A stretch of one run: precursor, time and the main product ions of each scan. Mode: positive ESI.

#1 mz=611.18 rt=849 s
283.54 : 100; 611.18 : 45; 284.55 : 22; 173.54 : 22; 566.13 : 16; 310.62 : 15; 282.56 : 14; 565.11 : 13; 299.60 : 8; 281.57 : 8; 567.13 : 7; 173.53 : 7; 311.60 : 6; 327.66 : 6; 109.21 : 5; 309.63 : 5; 309.60 : 5; 310.64 : 4; 132.66 : 4; 84.96 : 4; 591.96 : 4; 346.85 : 4; 328.67 : 4; 307.61 : 4; 128.90 : 4; 167.10 : 4; 125.98 : 4; 318.87 : 3

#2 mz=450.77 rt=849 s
263.50 : 100; 295.56 : 70; 245.47 : 62; 401.67 : 60; 81.15 : 27; 69.14 : 27; 95.18 : 26; 450.77 : 25; 83.17 : 22; 97.20 : 21; 264.50 : 20; 109.21 : 20; 161.29 : 19; 173.55 : 17; 133.23 : 16; 135.25 : 15; 147.26 : 14; 111.23 : 14; 402.67 : 11; 391.67 : 5; 450.81 : 5; 174.86 : 5

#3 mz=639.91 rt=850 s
639.92 : 100; 283.54 : 44; 552.82 : 37; 535.80 : 23; 579.83 : 14; 621.89 : 14; 553.82 : 12; 173.54 : 11; 507.78 : 10; 580.84 : 10; 622.89 : 10; 595.88 : 9; 503.74 : 7; 640.05 : 7; 465.69 : 6; 595.19 : 6; 561.81 : 6; 313.97 : 5; 81.38 : 5; 508.79 : 5; 504.75 : 5; 167.28 : 4; 95.18 : 4; 421.65 : 4; 89.94 : 4; 351.20 : 4; 275.24 : 4; 311.60 : 4

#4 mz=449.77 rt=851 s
449.77 : 100; 263.50 : 27; 245.47 : 14; 295.56 : 14; 401.67 : 12; 449.81 : 8; 215.34 : 8; 143.25 : 8; 109.21 : 6; 119.20 : 6; 216.35 : 6; 97.20 : 5; 283.54 : 5; 69.14 : 5; 151.26 : 5; 173.54 : 5; 89.15 : 5; 175.32 : 4; 83.17 : 4; 449.73 : 3; 268.83 : 3; 146.85 : 3; 97.04 : 3; 268.25 : 3; 431.72 : 3

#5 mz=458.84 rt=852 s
409.74 : 100; 215.38 : 37; 229.41 : 32; 363.69 : 30; 391.71 : 30; 377.68 : 29; 109.21 : 28; 95.18 : 28; 359.65 : 27; 410.74 : 22; 441.80 : 20; 173.54 : 20; 81.15 : 20; 123.24 : 20; 349.66 : 19; 201.35 : 19; 83.17 : 17; 243.44 : 16; 308.60 : 15; 458.81 : 14; 373.68 : 14; 137.27 : 14; 135.25 : 13; 381.72 : 12; 161.29 : 12; 245.42 : 12; 259.45 : 11; 364.69 : 9

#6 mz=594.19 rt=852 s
310.62 : 100; 309.63 : 33; 594.19 : 28; 327.66 : 26; 311.62 : 19; 173.54 : 8; 328.67 : 5; 309.65 : 2; 173.55 : 2

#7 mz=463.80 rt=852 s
463.80 : 100; 272.46 : 47; 271.46 : 35; 328.58 : 12; 302.50 : 10; 327.58 : 6; 301.50 : 6; 129.22 : 5; 273.47 : 5; 463.83 : 5; 95.18 : 4; 245.42 : 3; 81.15 : 3; 255.49 : 3; 463.77 : 3; 258.43 : 3; 149.28 : 3; 109.21 : 3; 150.28 : 3; 146.86 : 3; 146.84 : 3; 146.85 : 2; 125.92 : 2; 167.18 : 2; 146.88 : 2; 241.86 : 2; 73.03 : 2

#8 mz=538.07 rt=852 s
282.56 : 100; 299.60 : 37; 281.57 : 34; 538.07 : 32; 283.56 : 20; 300.61 : 8; 537.91 : 3; 173.54 : 2

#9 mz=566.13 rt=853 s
282.56 : 100; 310.62 : 92; 566.13 : 79; 309.63 : 36; 281.57 : 35; 299.60 : 34; 327.66 : 34; 311.62 : 23; 283.56 : 17; 328.67 : 10; 173.54 : 7; 565.93 : 4; 300.61 : 4; 566.08 : 3; 565.97 : 3

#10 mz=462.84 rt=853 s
271.46 : 100; 301.50 : 23; 327.58 : 14; 272.46 : 11; 257.43 : 7; 173.55 : 6; 149.28 : 6; 245.42 : 5; 167.31 : 4; 229.37 : 3; 302.50 : 3; 173.54 : 3; 127.20 : 3; 171.27 : 3; 333.56 : 2; 81.15 : 2

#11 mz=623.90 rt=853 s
623.90 : 100; 545.80 : 54; 605.88 : 32; 546.80 : 23; 606.88 : 18; 573.82 : 16; 173.54 : 11; 574.82 : 6; 535.80 : 5; 564.83 : 4; 623.85 : 3; 504.75 : 3; 536.80 : 3; 623.95 : 3; 173.55 : 3; 624.00 : 3; 591.85 : 3; 459.68 : 2; 503.74 : 2; 109.21 : 2; 563.82 : 2; 515.76 : 2; 195.89 : 2; 133.62 : 2; 478.09 : 2; 161.35 : 2; 144.48 : 2; 238.22 : 2

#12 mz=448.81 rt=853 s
215.34 : 100; 245.38 : 20; 407.74 : 14; 448.79 : 13; 146.85 : 9; 111.19 : 8; 81.15 : 7; 109.21 : 7; 201.31 : 7; 173.54 : 7; 216.35 : 7; 89.15 : 6; 173.55 : 6; 361.68 : 6; 95.18 : 6; 448.76 : 6; 110.01 : 6; 79.48 : 6; 146.86 : 6; 310.38 : 5; 302.97 : 5; 261.67 : 5; 89.36 : 5; 78.22 : 5; 69.14 : 5; 146.84 : 5; 176.18 : 5; 146.07 : 5

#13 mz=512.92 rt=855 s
327.53 : 100; 89.15 : 75; 133.22 : 74; 328.53 : 23; 177.29 : 17; 512.92 : 16; 173.54 : 11; 283.46 : 10; 130.22 : 9; 495.88 : 9; 134.22 : 5; 496.89 : 5; 90.15 : 4; 221.36 : 4; 178.29 : 4; 95.18 : 3; 239.39 : 3; 512.88 : 3; 109.21 : 2; 227.43 : 2; 389.73 : 2

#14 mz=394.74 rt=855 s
195.32 : 100; 89.15 : 45; 133.22 : 31; 196.32 : 8; 177.29 : 6; 151.25 : 5; 377.70 : 4; 173.54 : 3; 107.18 : 3; 130.22 : 3; 71.16 : 3

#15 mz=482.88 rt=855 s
283.46 : 100; 89.15 : 65; 133.22 : 54; 177.29 : 19; 284.46 : 14; 130.22 : 7; 239.39 : 6; 482.88 : 6; 173.54 : 6; 465.84 : 5; 195.32 : 5; 134.22 : 5; 466.84 : 2; 90.15 : 2

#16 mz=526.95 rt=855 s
327.53 : 100; 133.22 : 70; 89.15 : 62; 328.53 : 21; 177.29 : 18; 526.95 : 17; 173.54 : 9; 283.46 : 6; 509.91 : 5; 239.39 : 5; 134.22 : 4; 221.36 : 4; 510.92 : 4; 90.15 : 3; 130.22 : 3; 87.13 : 2; 109.21 : 2

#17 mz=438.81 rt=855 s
239.39 : 100; 89.15 : 49; 133.22 : 42; 240.39 : 8; 177.29 : 7; 421.77 : 5; 438.76 : 5; 151.25 : 4; 195.32 : 3; 130.22 : 2

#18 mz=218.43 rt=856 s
218.43 : 100; 173.54 : 11; 88.16 : 11; 200.40 : 8; 106.19 : 6; 70.13 : 5; 57.13 : 4; 173.55 : 3; 102.19 : 2; 177.13 : 2; 71.16 : 2; 81.85 : 1; 64.10 : 1; 70.14 : 1; 104.68 : 1; 58.43 : 1; 123.93 : 1

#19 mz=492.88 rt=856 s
201.31 : 100; 275.42 : 16; 202.32 : 10; 173.55 : 10; 169.25 : 9; 492.87 : 6; 173.54 : 5; 143.21 : 5; 111.19 : 4; 187.28 : 4; 492.83 : 4; 276.43 : 4; 89.15 : 4; 69.14 : 2; 187.86 : 2; 109.21 : 2; 231.35 : 2; 476.84 : 2; 95.18 : 2; 230.29 : 2; 157.26 : 2; 272.30 : 2

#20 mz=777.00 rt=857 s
355.42 : 100; 299.36 : 100; 357.42 : 86; 173.54 : 74; 356.42 : 71; 223.28 : 65; 300.36 : 58; 371.47 : 54; 301.36 : 53; 361.38 : 48; 285.29 : 48; 359.38 : 48; 114.19 : 46; 373.47 : 45; 225.27 : 42; 372.47 : 42; 360.39 : 35; 431.51 : 30; 445.56 : 25; 287.29 : 21; 447.56 : 21; 446.56 : 20; 167.22 : 18; 429.51 : 18; 298.38 : 17; 322.40 : 17; 286.29 : 16; 227.26 : 15

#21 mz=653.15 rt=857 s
309.59 : 100; 310.59 : 25; 173.55 : 13; 89.15 : 8; 636.11 : 5; 653.06 : 5; 653.15 : 5; 133.22 : 5; 562.09 : 4; 282.56 : 4; 637.11 : 3; 95.18 : 2; 173.54 : 2; 123.24 : 2; 323.63 : 2; 188.67 : 2

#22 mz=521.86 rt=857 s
521.86 : 100; 521.90 : 26; 173.54 : 6; 123.24 : 5; 144.06 : 4; 146.85 : 4; 89.15 : 4; 107.19 : 3; 209.29 : 3; 509.19 : 3; 471.27 : 3; 146.86 : 3; 193.17 : 3; 419.41 : 3; 83.17 : 3; 82.74 : 3; 166.95 : 3; 249.45 : 3; 75.02 : 2

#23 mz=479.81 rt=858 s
479.81 : 100; 479.85 : 24; 173.54 : 15; 89.15 : 8; 133.22 : 7; 239.39 : 6; 173.55 : 6; 87.13 : 5; 438.76 : 5; 161.29 : 5; 95.18 : 4; 400.99 : 4; 220.80 : 4; 111.41 : 4; 173.55 : 4; 129.94 : 4; 227.22 : 4; 91.36 : 4; 142.88 : 4; 86.68 : 3

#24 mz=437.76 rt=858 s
239.39 : 100; 437.76 : 96; 89.15 : 49; 133.22 : 40; 177.29 : 9; 421.77 : 7; 130.22 : 5; 173.54 : 5; 195.32 : 5; 151.25 : 4; 173.55 : 2

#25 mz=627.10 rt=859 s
283.54 : 100; 284.55 : 17; 173.55 : 14; 610.06 : 7; 133.22 : 6; 627.10 : 5; 173.53 : 4; 89.15 : 4; 611.07 : 3; 108.90 : 2; 158.63 : 2; 123.24 : 2; 173.56 : 2

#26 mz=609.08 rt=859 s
309.59 : 100; 310.59 : 20; 564.11 : 16; 173.55 : 14; 310.62 : 6; 280.54 : 5; 592.04 : 4; 89.15 : 4; 309.63 : 4; 309.61 : 4; 173.54 : 4; 309.56 : 4; 593.04 : 4; 608.98 : 3; 121.22 : 3; 133.22 : 3; 609.08 : 3; 97.20 : 3; 279.56 : 3; 81.15 : 3; 297.58 : 3; 115.13 : 2; 562.55 : 2

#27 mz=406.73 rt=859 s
406.73 : 100; 360.68 : 70; 375.66 : 54; 227.43 : 54; 143.25 : 29; 347.64 : 17; 361.68 : 13; 89.15 : 13; 291.52 : 13; 146.85 : 12; 173.54 : 10; 95.18 : 9; 195.32 : 9; 133.22 : 8; 97.20 : 8; 129.22 : 7; 146.86 : 7; 128.31 : 7; 149.17 : 6; 178.43 : 6; 134.59 : 6; 109.56 : 6; 137.23 : 6; 166.18 : 6

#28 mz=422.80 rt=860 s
195.32 : 100; 71.16 : 54; 89.15 : 54; 85.19 : 33; 405.76 : 33; 133.22 : 30; 173.54 : 25; 97.20 : 17; 271.53 : 16; 109.21 : 15; 103.18 : 11; 95.18 : 11; 69.14 : 11; 83.17 : 11; 422.60 : 10; 151.25 : 9; 127.24 : 9; 391.71 : 8; 406.76 : 8; 354.95 : 8; 373.68 : 7; 405.73 : 7; 300.91 : 7; 70.00 : 7

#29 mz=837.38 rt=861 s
313.58 : 100; 173.54 : 38; 337.61 : 38; 314.59 : 25; 577.08 : 23; 576.07 : 21; 338.61 : 13; 539.82 : 12; 245.47 : 11; 263.50 : 11; 563.85 : 6; 788.24 : 5; 564.85 : 5; 427.83 : 5; 540.83 : 5; 212.09 : 4; 370.20 : 4; 95.18 : 4; 109.21 : 4; 578.49 : 4; 602.10 : 4; 276.79 : 4; 219.32 : 4; 240.23 : 4; 121.22 : 4; 188.61 : 4; 156.69 : 4; 143.26 : 4

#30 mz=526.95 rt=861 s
327.53 : 100; 89.15 : 67; 133.22 : 64; 328.53 : 21; 173.54 : 19; 177.29 : 18; 526.95 : 15; 130.22 : 6; 526.90 : 5; 283.46 : 5; 509.91 : 5; 134.22 : 4; 239.39 : 4; 221.36 : 3; 510.92 : 3; 87.13 : 3; 90.15 : 3; 95.18 : 2

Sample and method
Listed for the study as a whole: Synechococcus, environmental samples
MS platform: Orbitrap ID-X
Sample: extract: PPL solid-phase extraction; method: Orbitrap ID-X, positive mode, MS2
Dataset: DOM Interlab-LCMS 2021 - lab13
